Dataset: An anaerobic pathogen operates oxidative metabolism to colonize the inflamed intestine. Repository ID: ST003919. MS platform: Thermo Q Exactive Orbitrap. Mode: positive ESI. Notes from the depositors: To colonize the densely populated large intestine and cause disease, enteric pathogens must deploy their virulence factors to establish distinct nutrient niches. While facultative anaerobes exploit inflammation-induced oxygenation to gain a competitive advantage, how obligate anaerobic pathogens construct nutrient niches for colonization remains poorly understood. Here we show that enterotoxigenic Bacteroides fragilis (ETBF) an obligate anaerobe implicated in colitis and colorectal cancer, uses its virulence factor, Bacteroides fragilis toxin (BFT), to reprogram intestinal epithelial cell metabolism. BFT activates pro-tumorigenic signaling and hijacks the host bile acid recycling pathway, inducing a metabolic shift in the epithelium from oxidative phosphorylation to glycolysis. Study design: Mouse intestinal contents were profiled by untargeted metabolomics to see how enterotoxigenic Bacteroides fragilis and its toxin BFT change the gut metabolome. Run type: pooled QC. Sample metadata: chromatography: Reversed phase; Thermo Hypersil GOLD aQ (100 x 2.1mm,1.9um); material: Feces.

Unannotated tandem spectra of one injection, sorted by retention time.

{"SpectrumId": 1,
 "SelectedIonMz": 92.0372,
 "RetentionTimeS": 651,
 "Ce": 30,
 "data": [[52.019, 1000], [89.002, 994], [50.956, 407], [80.111, 381]]}

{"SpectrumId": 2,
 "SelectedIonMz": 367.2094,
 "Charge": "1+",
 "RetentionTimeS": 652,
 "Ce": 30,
 "data": [[367.209, 1000], [86.097, 31], [251.036, 29], [84.081, 27], [250.272, 24]]}

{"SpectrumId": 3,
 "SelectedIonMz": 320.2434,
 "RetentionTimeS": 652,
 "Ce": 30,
 "data": [[208.218, 1000], [303.481, 532], [159.294, 318], [90.384, 278], [59.102, 266]]}

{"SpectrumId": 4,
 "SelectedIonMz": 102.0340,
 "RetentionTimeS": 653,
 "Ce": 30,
 "data": [[74.096, 1000], [56.965, 964], [60.045, 651], [70.013, 635], [60.081, 596], [97.008, 585], [79.018, 573], [58.065, 438], [78.997, 435], [74.060, 428]]}

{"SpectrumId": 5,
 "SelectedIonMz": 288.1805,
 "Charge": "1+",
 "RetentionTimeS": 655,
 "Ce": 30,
 "data": [[189.873, 1000], [132.899, 916], [237.182, 872]]}

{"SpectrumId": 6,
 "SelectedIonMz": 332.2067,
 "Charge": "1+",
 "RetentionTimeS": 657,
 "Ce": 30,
 "data": [[132.102, 1000], [128.107, 707], [86.097, 677], [276.196, 484], [112.076, 467], [243.871, 448], [201.962, 437]]}

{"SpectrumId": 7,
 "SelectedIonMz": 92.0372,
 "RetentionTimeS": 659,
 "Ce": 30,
 "data": [[52.019, 1000], [89.002, 512], [71.993, 480], [84.718, 436], [72.636, 418]]}

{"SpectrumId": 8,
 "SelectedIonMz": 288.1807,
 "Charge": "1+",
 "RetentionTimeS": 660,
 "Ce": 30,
 "data": [[212.286, 1000], [75.209, 843], [52.965, 750], [97.292, 748], [69.223, 740]]}

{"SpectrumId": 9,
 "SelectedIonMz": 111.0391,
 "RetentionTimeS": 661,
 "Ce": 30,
 "data": [[88.004, 1000], [55.055, 384], [78.999, 237]]}

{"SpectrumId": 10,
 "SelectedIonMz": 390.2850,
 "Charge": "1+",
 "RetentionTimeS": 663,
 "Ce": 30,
 "data": [[86.097, 1000], [319.859, 559], [70.065, 470], [171.969, 427], [354.175, 405], [58.005, 354]]}

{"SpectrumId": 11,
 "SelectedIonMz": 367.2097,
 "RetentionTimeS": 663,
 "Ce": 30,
 "data": [[367.209, 1000], [208.760, 28], [287.055, 19], [234.147, 17], [89.048, 16], [84.081, 15], [90.867, 14], [291.284, 14]]}

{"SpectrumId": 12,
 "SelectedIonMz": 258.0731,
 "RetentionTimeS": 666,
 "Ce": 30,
 "data": [[258.074, 1000], [202.084, 9], [207.077, 7], [98.926, 6], [200.137, 6]]}

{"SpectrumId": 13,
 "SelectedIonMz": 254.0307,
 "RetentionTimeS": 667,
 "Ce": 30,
 "data": [[216.149, 1000], [196.781, 923]]}

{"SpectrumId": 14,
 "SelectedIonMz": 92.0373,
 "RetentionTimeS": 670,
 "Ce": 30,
 "data": [[52.019, 1000], [89.002, 567], [59.605, 385], [63.958, 371], [59.828, 365]]}

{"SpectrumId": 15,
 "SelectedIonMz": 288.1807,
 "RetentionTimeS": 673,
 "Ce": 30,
 "data": [[159.960, 1000], [85.864, 948], [61.703, 938], [153.794, 902], [66.180, 858], [104.603, 788]]}

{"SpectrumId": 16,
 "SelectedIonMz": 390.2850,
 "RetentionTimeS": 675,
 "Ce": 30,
 "data": [[86.097, 1000], [132.102, 594], [291.195, 540]]}

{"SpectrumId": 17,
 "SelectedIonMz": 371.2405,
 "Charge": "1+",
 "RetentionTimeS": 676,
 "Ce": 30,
 "data": [[371.241, 1000], [272.015, 7], [59.061, 7], [86.097, 6], [276.729, 6], [73.047, 5]]}

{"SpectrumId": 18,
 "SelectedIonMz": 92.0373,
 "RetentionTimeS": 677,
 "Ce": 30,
 "data": [[52.018, 1000], [60.952, 438], [70.120, 377]]}

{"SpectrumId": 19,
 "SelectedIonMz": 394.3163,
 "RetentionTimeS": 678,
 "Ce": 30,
 "data": [[235.108, 1000], [210.256, 586], [84.081, 508], [86.097, 432], [120.081, 415], [70.065, 394], [210.236, 363], [215.039, 362], [128.069, 359], [231.123, 351], [119.971, 296], [78.884, 278], [53.072, 254]]}

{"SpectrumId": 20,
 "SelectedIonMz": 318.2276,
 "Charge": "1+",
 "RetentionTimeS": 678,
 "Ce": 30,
 "data": [[208.293, 1000], [303.479, 449], [122.415, 263], [153.647, 260], [107.580, 247], [54.656, 246]]}

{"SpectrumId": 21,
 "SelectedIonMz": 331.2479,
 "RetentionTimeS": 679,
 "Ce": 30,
 "data": [[277.216, 1000], [208.895, 916], [147.080, 701], [178.059, 622], [81.071, 486], [295.228, 468], [177.055, 464], [121.101, 451], [95.086, 448], [84.081, 437], [107.086, 408], [74.978, 361], [313.180, 354], [287.807, 337]]}

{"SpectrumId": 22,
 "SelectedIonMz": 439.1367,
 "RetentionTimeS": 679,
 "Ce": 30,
 "data": [[439.136, 1000], [86.097, 360], [70.065, 191], [350.017, 155], [421.252, 136], [110.916, 119], [67.944, 114]]}

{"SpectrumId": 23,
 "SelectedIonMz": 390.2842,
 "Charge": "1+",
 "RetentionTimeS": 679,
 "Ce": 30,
 "data": [[137.060, 1000], [210.787, 884], [126.022, 693], [179.107, 641], [118.851, 513], [309.208, 511], [163.981, 510], [268.725, 449], [232.795, 446], [100.123, 421]]}

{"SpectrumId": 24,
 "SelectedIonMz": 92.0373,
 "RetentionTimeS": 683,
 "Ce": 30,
 "data": [[52.019, 1000], [89.002, 944], [88.065, 497], [55.070, 469]]}

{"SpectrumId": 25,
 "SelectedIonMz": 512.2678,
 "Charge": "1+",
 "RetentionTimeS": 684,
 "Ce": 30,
 "data": [[494.263, 1000], [476.246, 991], [369.243, 960], [351.233, 879], [86.097, 787], [210.112, 641], [70.065, 618], [323.236, 565], [126.022, 460], [183.151, 356], [457.239, 355], [208.064, 345], [213.164, 336], [379.763, 333]]}

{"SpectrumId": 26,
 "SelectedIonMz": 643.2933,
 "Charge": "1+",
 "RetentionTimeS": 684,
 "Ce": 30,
 "data": [[492.278, 1000], [510.289, 542], [156.033, 473], [337.253, 397], [528.300, 375], [546.310, 219], [319.242, 195], [209.133, 99], [227.143, 85], [86.097, 79], [238.074, 66], [138.022, 55], [213.164, 54], [199.148, 43]]}

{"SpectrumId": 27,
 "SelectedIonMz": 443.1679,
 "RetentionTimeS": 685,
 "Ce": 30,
 "data": [[178.058, 1000], [177.055, 999], [179.060, 603], [267.160, 411], [266.158, 407], [145.029, 245], [265.155, 235], [146.032, 188], [148.112, 130], [149.116, 114], [236.148, 102], [147.034, 95], [235.145, 52], [72.081, 45]]}

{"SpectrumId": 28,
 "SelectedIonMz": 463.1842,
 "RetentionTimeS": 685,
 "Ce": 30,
 "data": [[463.184, 1000], [448.162, 6]]}

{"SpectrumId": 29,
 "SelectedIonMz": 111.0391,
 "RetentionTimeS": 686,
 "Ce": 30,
 "data": [[88.005, 1000], [70.065, 310], [87.994, 217], [93.070, 176]]}

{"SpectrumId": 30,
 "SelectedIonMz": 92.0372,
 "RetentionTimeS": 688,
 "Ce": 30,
 "data": [[52.018, 1000], [89.002, 860], [53.900, 420], [92.038, 377]]}

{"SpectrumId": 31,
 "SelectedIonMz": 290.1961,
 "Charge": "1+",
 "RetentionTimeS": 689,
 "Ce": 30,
 "data": [[237.149, 1000], [91.920, 790], [131.086, 721], [251.768, 717], [277.213, 702], [144.014, 660], [57.038, 582]]}

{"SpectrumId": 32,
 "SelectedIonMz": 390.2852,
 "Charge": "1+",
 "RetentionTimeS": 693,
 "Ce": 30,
 "data": [[286.443, 1000], [314.440, 948], [102.838, 943], [195.271, 941], [77.228, 839], [245.573, 839], [57.449, 824], [59.089, 824], [163.981, 803]]}

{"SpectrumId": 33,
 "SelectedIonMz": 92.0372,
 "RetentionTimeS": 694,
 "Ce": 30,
 "data": [[52.019, 1000], [89.003, 797], [65.214, 365]]}

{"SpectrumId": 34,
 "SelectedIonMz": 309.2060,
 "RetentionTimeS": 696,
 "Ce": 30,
 "data": [[291.195, 1000], [81.070, 539], [273.185, 324], [109.065, 220], [107.086, 170], [147.081, 169], [67.055, 160], [69.070, 138], [95.086, 131], [255.176, 120], [131.085, 115], [121.101, 112], [145.101, 109], [151.076, 102]]}

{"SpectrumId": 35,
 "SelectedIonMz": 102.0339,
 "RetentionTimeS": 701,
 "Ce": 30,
 "data": [[56.965, 1000], [74.096, 867], [60.045, 706], [60.081, 610], [97.008, 601], [70.013, 594], [79.018, 549], [78.997, 510], [58.065, 472], [74.060, 394]]}

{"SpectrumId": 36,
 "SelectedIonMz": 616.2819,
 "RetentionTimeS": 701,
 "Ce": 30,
 "data": [[465.270, 1000], [463.270, 898], [338.256, 550], [483.280, 531], [501.291, 459], [481.281, 446], [499.292, 354], [320.245, 295], [126.022, 195], [519.302, 190], [517.302, 165], [128.018, 121], [228.147, 115], [210.136, 98]]}

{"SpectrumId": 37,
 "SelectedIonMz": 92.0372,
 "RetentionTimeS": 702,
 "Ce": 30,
 "data": [[52.019, 1000], [79.617, 450], [71.905, 416], [74.252, 389]]}

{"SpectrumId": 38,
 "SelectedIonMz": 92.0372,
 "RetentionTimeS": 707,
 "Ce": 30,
 "data": [[52.018, 1000], [89.003, 302], [53.666, 281], [57.589, 269]]}

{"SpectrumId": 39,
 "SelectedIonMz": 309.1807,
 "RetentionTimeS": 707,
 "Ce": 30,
 "data": [[263.082, 1000], [281.092, 273], [186.092, 75], [232.097, 53], [291.196, 45], [264.086, 35], [273.185, 27], [81.070, 26], [206.085, 22], [291.076, 18], [69.034, 14], [235.087, 12], [131.086, 10], [121.101, 10]]}

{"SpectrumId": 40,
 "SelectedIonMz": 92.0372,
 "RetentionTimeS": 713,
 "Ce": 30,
 "data": [[52.019, 1000], [89.002, 515], [77.781, 370], [51.177, 351], [53.437, 344], [69.314, 331], [78.831, 316]]}

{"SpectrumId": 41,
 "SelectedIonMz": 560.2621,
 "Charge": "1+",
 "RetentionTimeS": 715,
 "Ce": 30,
 "data": [[560.263, 1000], [86.097, 24], [184.074, 22], [70.065, 21], [520.146, 12], [502.231, 11], [398.955, 10], [243.112, 10]]}

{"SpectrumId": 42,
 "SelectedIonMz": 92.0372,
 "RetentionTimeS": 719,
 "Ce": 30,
 "data": [[52.019, 1000], [89.002, 796]]}

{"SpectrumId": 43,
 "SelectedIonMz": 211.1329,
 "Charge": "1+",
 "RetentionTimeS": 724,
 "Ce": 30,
 "data": [[211.132, 1000], [153.091, 358], [123.081, 316], [193.123, 309], [81.071, 308], [147.117, 272], [165.128, 256], [175.111, 244], [151.111, 229], [65.904, 174], [193.160, 171], [52.939, 168], [64.977, 157], [63.984, 153]]}

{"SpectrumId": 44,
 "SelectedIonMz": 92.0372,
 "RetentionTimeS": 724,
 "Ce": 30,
 "data": [[52.019, 1000], [89.002, 445], [51.804, 389], [50.756, 389]]}

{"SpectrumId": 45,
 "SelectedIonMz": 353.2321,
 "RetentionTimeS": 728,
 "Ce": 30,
 "data": [[208.274, 1000], [250.156, 967], [335.223, 673], [303.474, 544], [57.877, 438]]}

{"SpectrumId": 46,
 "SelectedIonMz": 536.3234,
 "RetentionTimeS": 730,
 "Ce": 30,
 "data": [[483.280, 1000], [465.269, 450], [128.018, 382], [126.022, 174], [338.256, 147], [501.292, 127], [356.268, 75], [320.246, 67], [481.279, 61], [208.129, 47], [463.270, 43], [482.278, 41], [159.117, 40], [161.133, 39]]}

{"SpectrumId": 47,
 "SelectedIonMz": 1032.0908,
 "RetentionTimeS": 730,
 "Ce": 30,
 "data": [[480.278, 1000], [126.022, 384], [462.267, 353], [481.281, 179], [498.289, 151], [337.253, 111], [355.263, 62], [463.270, 60], [319.242, 52], [161.133, 41], [159.117, 40], [499.292, 28], [208.064, 27], [147.117, 26]]}

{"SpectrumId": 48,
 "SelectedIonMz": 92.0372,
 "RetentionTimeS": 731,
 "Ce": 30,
 "data": [[52.019, 1000], [89.002, 333], [65.903, 281], [52.080, 277]]}

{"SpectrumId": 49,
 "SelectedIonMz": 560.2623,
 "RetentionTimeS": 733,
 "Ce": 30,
 "data": [[560.262, 1000], [86.097, 34], [209.185, 30], [72.081, 24], [70.065, 20], [184.073, 13], [60.992, 13], [84.081, 13], [162.155, 12], [52.970, 11]]}

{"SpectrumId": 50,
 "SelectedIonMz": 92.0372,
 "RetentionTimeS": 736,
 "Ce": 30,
 "data": [[52.018, 1000], [89.002, 451], [73.571, 270], [66.764, 260], [62.596, 242]]}

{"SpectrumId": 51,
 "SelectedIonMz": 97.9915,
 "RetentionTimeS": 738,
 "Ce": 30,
 "data": [[56.965, 1000], [77.999, 592], [87.004, 542], [56.942, 350], [81.070, 330], [54.070, 176], [65.888, 168]]}

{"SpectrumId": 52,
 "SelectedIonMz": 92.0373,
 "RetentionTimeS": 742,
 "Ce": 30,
 "data": [[52.019, 1000], [63.714, 350]]}

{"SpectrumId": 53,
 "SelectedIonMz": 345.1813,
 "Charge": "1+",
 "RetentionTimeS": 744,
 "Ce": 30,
 "data": [[345.183, 1000], [84.081, 468], [299.176, 295], [257.165, 282], [174.091, 163], [303.170, 138], [261.127, 127], [327.169, 104], [159.059, 93], [85.065, 70], [142.087, 61], [57.070, 57], [240.138, 54], [126.092, 46]]}

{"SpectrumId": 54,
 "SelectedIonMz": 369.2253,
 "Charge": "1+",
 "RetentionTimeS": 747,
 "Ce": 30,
 "data": [[369.225, 1000], [62.889, 45], [55.895, 43], [137.095, 40], [50.018, 40]]}

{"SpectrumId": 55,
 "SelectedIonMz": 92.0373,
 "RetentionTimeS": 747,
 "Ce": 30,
 "data": [[52.019, 1000], [89.002, 333], [52.520, 285]]}

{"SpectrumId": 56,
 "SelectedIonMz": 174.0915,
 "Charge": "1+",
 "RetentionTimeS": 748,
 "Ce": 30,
 "data": [[174.092, 1000], [146.060, 266]]}

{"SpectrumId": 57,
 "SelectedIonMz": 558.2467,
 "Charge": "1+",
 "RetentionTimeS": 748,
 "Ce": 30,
 "data": [[558.248, 1000], [62.025, 30], [208.965, 26], [540.185, 14], [86.097, 12], [72.081, 9], [420.838, 9], [70.065, 9], [454.852, 8], [69.017, 8], [61.925, 8]]}

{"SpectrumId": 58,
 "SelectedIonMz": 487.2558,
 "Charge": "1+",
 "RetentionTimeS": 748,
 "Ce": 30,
 "data": [[192.102, 1000], [398.207, 857], [209.171, 745], [352.202, 650], [86.097, 481], [433.448, 321], [70.065, 316], [424.189, 310], [265.964, 306], [84.081, 298], [336.228, 298], [112.007, 293], [271.736, 290], [77.897, 276]]}

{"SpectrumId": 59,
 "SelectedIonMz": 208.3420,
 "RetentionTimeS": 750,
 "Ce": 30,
 "data": [[73.028, 1000], [163.113, 596], [117.719, 365], [169.710, 351], [166.509, 343], [138.287, 325], [103.375, 305]]}

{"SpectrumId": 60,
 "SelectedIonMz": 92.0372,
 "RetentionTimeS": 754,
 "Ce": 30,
 "data": [[52.018, 1000], [89.002, 643], [62.292, 266], [56.425, 260], [52.346, 243]]}

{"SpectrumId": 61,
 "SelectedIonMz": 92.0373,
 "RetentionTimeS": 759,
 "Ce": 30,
 "data": [[52.018, 1000], [89.002, 636], [73.999, 242]]}

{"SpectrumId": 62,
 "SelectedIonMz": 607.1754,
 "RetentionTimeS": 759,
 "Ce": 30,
 "data": [[607.176, 1000], [548.161, 161], [86.097, 117], [324.101, 77], [476.889, 75], [102.130, 73], [546.989, 69], [72.080, 65]]}

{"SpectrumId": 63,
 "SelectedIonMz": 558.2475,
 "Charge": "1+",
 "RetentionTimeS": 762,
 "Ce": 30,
 "data": [[558.245, 1000], [209.129, 133], [86.097, 66], [334.723, 39]]}

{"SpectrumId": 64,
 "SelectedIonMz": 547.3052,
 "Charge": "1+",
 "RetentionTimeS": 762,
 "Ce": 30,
 "data": [[512.267, 1000], [547.300, 863], [494.257, 700], [476.246, 594], [412.056, 490], [126.023, 475], [129.831, 444], [83.908, 436], [459.691, 414], [219.111, 395]]}

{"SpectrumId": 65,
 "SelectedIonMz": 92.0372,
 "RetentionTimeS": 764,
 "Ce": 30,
 "data": [[52.019, 1000], [87.874, 299], [52.654, 271]]}

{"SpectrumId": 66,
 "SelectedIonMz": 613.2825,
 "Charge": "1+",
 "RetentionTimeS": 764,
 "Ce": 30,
 "data": [[462.267, 1000], [480.278, 626], [498.289, 453], [337.252, 311], [516.302, 207], [126.022, 177], [319.242, 168], [227.143, 109], [208.064, 98], [209.132, 90], [86.097, 56], [199.148, 55], [213.162, 54], [227.181, 50]]}

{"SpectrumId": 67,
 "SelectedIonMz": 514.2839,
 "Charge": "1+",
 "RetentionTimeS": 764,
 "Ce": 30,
 "data": [[215.128, 1000], [208.853, 441], [478.259, 401], [126.022, 397], [335.236, 252], [353.247, 244], [496.272, 231], [479.286, 214], [86.097, 214], [460.250, 204], [371.256, 174], [175.112, 148], [332.083, 141], [471.042, 135]]}

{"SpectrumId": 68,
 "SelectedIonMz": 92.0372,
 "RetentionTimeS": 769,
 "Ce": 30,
 "data": [[52.019, 1000], [89.002, 430], [78.108, 277], [63.350, 273], [59.609, 265], [59.550, 255], [84.481, 246]]}

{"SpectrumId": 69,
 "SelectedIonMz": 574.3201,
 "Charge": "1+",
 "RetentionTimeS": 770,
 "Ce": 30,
 "data": [[122.027, 1000], [574.322, 905], [453.299, 394], [485.270, 324], [521.314, 182], [341.346, 115], [294.806, 100], [340.737, 91]]}

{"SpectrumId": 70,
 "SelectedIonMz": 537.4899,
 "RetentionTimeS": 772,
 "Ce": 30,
 "data": [[72.081, 1000], [457.327, 772], [84.081, 736], [70.065, 721], [129.103, 496], [86.097, 485], [235.108, 477], [120.080, 469], [199.989, 432]]}

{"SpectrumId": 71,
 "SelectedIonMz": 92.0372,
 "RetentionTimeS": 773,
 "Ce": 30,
 "data": [[52.019, 1000], [89.003, 603], [57.708, 202], [59.503, 182], [56.483, 181], [70.537, 177], [53.855, 169], [60.958, 166], [75.672, 161]]}

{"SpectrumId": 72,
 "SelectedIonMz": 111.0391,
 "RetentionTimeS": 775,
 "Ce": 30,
 "data": [[88.005, 1000], [70.065, 190], [55.054, 172]]}

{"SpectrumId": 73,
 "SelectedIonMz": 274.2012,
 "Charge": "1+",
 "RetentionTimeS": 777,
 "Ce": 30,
 "data": [[86.954, 1000], [77.934, 865], [250.745, 841], [65.022, 835], [83.009, 825]]}

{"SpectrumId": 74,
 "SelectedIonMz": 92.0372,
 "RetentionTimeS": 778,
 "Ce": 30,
 "data": [[52.019, 1000], [89.002, 512], [75.499, 195]]}

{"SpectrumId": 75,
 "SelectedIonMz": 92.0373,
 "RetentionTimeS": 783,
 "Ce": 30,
 "data": [[52.019, 1000], [89.003, 522], [61.029, 254], [71.857, 237]]}

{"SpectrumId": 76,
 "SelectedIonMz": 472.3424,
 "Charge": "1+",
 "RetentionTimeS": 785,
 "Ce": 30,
 "data": [[472.338, 1000], [120.081, 104], [72.081, 103], [86.096, 95], [279.040, 86], [147.116, 85], [449.223, 71], [70.065, 62]]}

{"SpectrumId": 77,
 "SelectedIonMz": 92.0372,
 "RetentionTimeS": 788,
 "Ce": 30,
 "data": [[52.019, 1000], [89.002, 444], [51.782, 258], [62.730, 181]]}

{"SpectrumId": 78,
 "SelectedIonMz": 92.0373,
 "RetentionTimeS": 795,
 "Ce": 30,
 "data": [[52.019, 1000], [89.002, 369], [50.001, 278], [84.914, 248]]}

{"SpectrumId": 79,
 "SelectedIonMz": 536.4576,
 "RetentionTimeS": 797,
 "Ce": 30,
 "data": [[465.270, 1000], [483.280, 430], [338.256, 240], [501.291, 208], [320.246, 118], [128.018, 116], [463.270, 93], [126.022, 69], [228.146, 57], [340.262, 55], [210.136, 51], [519.303, 45], [210.060, 43], [227.143, 39]]}

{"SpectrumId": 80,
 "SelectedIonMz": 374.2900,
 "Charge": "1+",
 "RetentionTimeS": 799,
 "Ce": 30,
 "data": [[209.325, 1000], [356.268, 959], [142.321, 804], [105.787, 708], [53.428, 703], [65.315, 682]]}

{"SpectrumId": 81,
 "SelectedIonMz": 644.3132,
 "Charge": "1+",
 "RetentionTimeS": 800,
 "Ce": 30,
 "data": [[413.341, 1000], [395.330, 941], [377.320, 796], [448.379, 241], [431.354, 190], [475.287, 183], [493.297, 182], [253.195, 174], [430.368, 163], [546.343, 130], [123.116, 122], [141.127, 117], [511.311, 102], [271.207, 88]]}

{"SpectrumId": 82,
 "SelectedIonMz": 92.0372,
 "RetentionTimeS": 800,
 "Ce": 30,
 "data": [[52.019, 1000], [89.002, 364], [59.432, 193], [78.299, 184], [58.546, 176], [69.371, 169]]}

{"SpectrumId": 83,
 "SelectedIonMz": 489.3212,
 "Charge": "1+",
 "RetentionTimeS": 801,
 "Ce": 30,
 "data": [[489.323, 1000], [453.297, 547], [208.785, 542], [159.117, 471], [175.149, 396], [187.148, 379], [471.310, 373], [109.101, 358], [301.180, 347], [133.101, 345], [245.155, 341], [145.101, 337], [435.293, 310], [81.070, 274]]}

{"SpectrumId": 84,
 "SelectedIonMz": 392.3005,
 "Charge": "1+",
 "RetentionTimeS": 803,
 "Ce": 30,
 "data": [[293.211, 1000], [311.222, 847], [149.023, 503], [275.201, 321], [95.086, 245], [200.206, 237]]}

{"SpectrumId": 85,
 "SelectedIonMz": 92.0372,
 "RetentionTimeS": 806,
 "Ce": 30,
 "data": [[52.019, 1000], [89.003, 565], [73.922, 218], [59.438, 211]]}

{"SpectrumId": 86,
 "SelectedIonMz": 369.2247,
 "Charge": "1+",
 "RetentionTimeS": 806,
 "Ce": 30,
 "data": [[369.225, 1000]]}

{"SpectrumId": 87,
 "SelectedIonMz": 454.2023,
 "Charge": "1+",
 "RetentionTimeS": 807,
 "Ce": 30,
 "data": [[110.071, 1000], [408.323, 525], [369.224, 483], [391.206, 432], [156.078, 352], [425.420, 194], [429.905, 192], [125.943, 175], [216.878, 162]]}

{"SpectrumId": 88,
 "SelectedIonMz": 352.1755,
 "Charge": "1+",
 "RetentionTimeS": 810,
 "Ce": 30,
 "data": [[199.927, 1000], [88.102, 992], [195.119, 959]]}

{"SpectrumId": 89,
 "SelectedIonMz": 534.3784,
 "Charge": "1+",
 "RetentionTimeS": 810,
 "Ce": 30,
 "data": [[463.270, 1000], [148.004, 799], [481.286, 521], [338.253, 428], [60.058, 398], [86.066, 316], [197.057, 294]]}

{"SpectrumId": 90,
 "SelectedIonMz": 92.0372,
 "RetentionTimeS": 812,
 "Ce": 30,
 "data": [[52.019, 1000], [89.003, 354], [64.519, 180], [60.881, 171], [88.308, 167], [57.282, 162]]}

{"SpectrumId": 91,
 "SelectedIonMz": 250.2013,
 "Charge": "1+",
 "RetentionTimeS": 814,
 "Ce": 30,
 "data": [[182.050, 1000], [209.049, 380], [209.029, 356], [194.051, 224]]}
